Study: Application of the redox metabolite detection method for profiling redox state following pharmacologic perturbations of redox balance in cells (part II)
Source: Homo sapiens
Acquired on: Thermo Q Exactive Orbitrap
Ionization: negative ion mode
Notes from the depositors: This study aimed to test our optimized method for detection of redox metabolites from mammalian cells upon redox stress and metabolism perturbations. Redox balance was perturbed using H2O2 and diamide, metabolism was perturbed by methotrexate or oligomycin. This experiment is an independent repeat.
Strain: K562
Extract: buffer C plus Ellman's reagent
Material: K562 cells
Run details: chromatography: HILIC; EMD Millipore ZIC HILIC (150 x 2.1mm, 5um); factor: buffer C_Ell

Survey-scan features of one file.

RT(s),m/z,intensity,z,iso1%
1174,536.705,1.7e5,-,-
1174,482.736,1.2e5,-,-
1174,400.791,1.2e5,-,-
1174,580.696,1.0e5,-,-
1174,658.645,6.4e4,-,-
1175,620.651,6.5e4,-,-
1176,182.931,8.6e5,-,-
1176,139.976,7.8e5,-,-
1176,74.968,4.3e5,-,-
1176,116.955,1.3e5,-,-
1176,538.703,6.2e4,-,-
1178,222.886,6.0e5,-,-
1178,496.712,5.1e5,-,-
1178,360.798,3.9e5,1,2
1178,320.844,2.8e5,-,-
1178,498.710,2.7e5,-,-
1178,322.842,8.3e4,-,-
1178,774.540,7.8e4,-,-
1178,460.754,6.1e4,-,-
1179,221.891,1.1e5,-,-
1180,416.764,2.4e5,-,-
1180,596.669,2.2e5,-,-
1180,254.863,1.1e5,-,-
1180,772.541,1.0e5,-,-
1180,256.870,1.0e5,-,-
1180,194.908,7.7e4,-,-
1180,220.147,7.0e4,-,-
1180,95.980,6.2e4,-,-
1180,736.581,5.7e4,-,-
1182,598.668,1.0e5,-,-
1183,74.968,7.0e5,-,-
1183,414.767,6.5e5,-,-
1183,298.862,4.9e5,-,-
1183,278.852,4.4e5,-,-
1183,612.645,4.3e5,1,12
1183,240.858,3.0e5,-,-
1183,80.965,2.0e5,-,-
1183,116.955,1.9e5,-,-
1183,552.678,1.9e5,-,-
1183,378.770,1.7e5,-,-
1183,536.730,1.7e5,-,-
1183,116.964,1.7e5,-,-
1183,177.932,1.6e5,-,-
1183,172.917,1.5e5,-,-
1183,636.625,1.5e5,-,-
1183,434.737,1.2e5,-,-
1183,516.682,1.1e5,-,-
1183,97.984,1.1e5,-,-
1183,734.584,1.1e5,-,-
1183,314.851,1.0e5,-,-
1183,554.678,9.9e4,-,-
1183,236.851,9.8e4,-,-
1183,98.949,8.5e4,-,-
1183,134.970,8.0e4,-,-
1183,272.838,7.4e4,-,-
1183,910.453,7.3e4,-,-
1183,184.930,7.1e4,-,-
1183,912.450,7.0e4,-,-
1183,440.770,6.9e4,-,-
1183,222.891,6.3e4,-,-
1183,394.783,6.2e4,-,-
1183,72.968,5.7e4,-,-
1184,296.824,1.7e5,-,-
1184,277.857,5.8e4,-,-
1185,436.774,9.3e5,1,6
1185,216.916,8.6e5,-,-
1185,474.730,6.3e5,1,6
1185,143.108,4.8e5,-,-
1185,172.926,4.6e5,-,-
1185,260.906,3.4e5,-,-
1185,650.600,3.3e5,1,16
1185,634.626,2.4e5,-,-
1185,574.687,1.8e5,-,-
1185,218.914,1.6e5,-,-
1185,458.757,1.6e5,-,-
1185,392.785,1.4e5,-,-
1185,750.560,1.4e5,-,-
1185,888.472,1.2e5,-,-
1185,926.427,1.1e5,-,-
1185,420.801,1.1e5,-,-
1185,752.559,1.1e5,-,-
1185,141.974,1.0e5,-,-
1185,674.646,1.0e5,-,-
1185,232.905,9.3e4,-,-
1185,134.926,8.1e4,-,-
1185,616.641,7.6e4,-,-
1185,242.895,6.5e4,-,-
1185,572.649,5.6e4,-,-
1186,614.643,2.6e5,-,-
1187,568.653,3.7e5,1,6
1187,254.872,3.4e5,-,-
1187,398.819,1.2e5,-,-
1187,712.602,1.2e5,-,-
1187,576.685,1.1e5,-,-
1187,236.871,1.0e5,-,-
1187,300.860,9.3e4,-,-
1187,636.689,9.0e4,-,-
1187,538.728,8.8e4,-,-
1187,340.814,8.0e4,-,-
1187,714.600,7.7e4,-,-
1187,872.497,7.5e4,-,-
1187,396.797,6.7e4,-,-
1187,240.864,6.2e4,-,-
1187,310.839,6.0e4,-,-
1189,94.981,7.9e5,-,-
1189,790.513,1.4e5,-,-
1189,852.516,1.1e5,-,-
1189,928.424,9.4e4,-,-
1189,654.597,6.7e4,-,-
1189,706.568,5.5e4,-,-
1191,788.515,1.1e5,-,-
1191,890.470,9.2e4,-,-
1191,174.924,6.7e4,-,-
1191,850.517,6.4e4,-,-
1191,643.612,5.3e4,-,-
1194,224.166,6.6e4,-,-
1194,210.882,6.4e4,-,-
1198,116.964,1.2e5,-,-
1200,294.135,7.4e4,1,22
1200,292.192,5.4e4,-,-
1204,121.030,3.0e5,-,-
1204,236.125,5.6e4,-,-
1207,143.108,5.0e5,-,-
1207,536.705,8.2e4,-,-
1208,618.653,8.5e4,-,-
1209,482.736,5.8e4,-,-
1209,190.036,5.7e4,-,-
1210,398.793,1.9e5,1,4
1211,166.054,3.4e5,-,-
1211,235.122,3.3e5,-,-
1211,480.738,1.7e5,-,-
1211,221.155,9.3e4,-,-
1211,602.677,6.5e4,-,-
1213,94.993,3.8e5,-,-
1213,520.731,7.5e4,-,-
1215,121.030,3.0e5,-,-
1217,342.826,3.0e5,-,-
1217,382.819,1.5e5,-,-
1217,464.764,1.0e5,-,-
1217,344.824,5.8e4,-,-
1218,298.877,7.1e4,-,-
1220,100.986,4.2e5,-,-
1220,89.025,2.6e5,-,-
1220,129.019,2.0e5,-,-
1222,260.880,3.6e5,-,-
1222,326.852,1.9e5,-,-
1222,448.790,8.1e4,-,-
1222,238.889,7.8e4,-,-
1222,216.931,6.4e4,-,-
1224,94.993,4.4e5,-,-
1226,282.903,6.7e4,-,-
1231,240.890,6.0e4,-,-
1233,128.035,3.7e5,-,-
1233,244.906,3.0e5,-,-
1233,90.971,2.2e5,-,-
1233,310.878,1.8e5,-,-
1233,350.871,1.3e5,-,-
1233,366.845,1.1e5,-,-
1233,416.842,1.0e5,-,-
1233,432.817,8.0e4,-,-
1233,334.897,7.1e4,-,-
1233,400.869,5.6e4,-,-
1235,115.077,2.7e5,-,-
1255,94.993,5.1e5,-,-
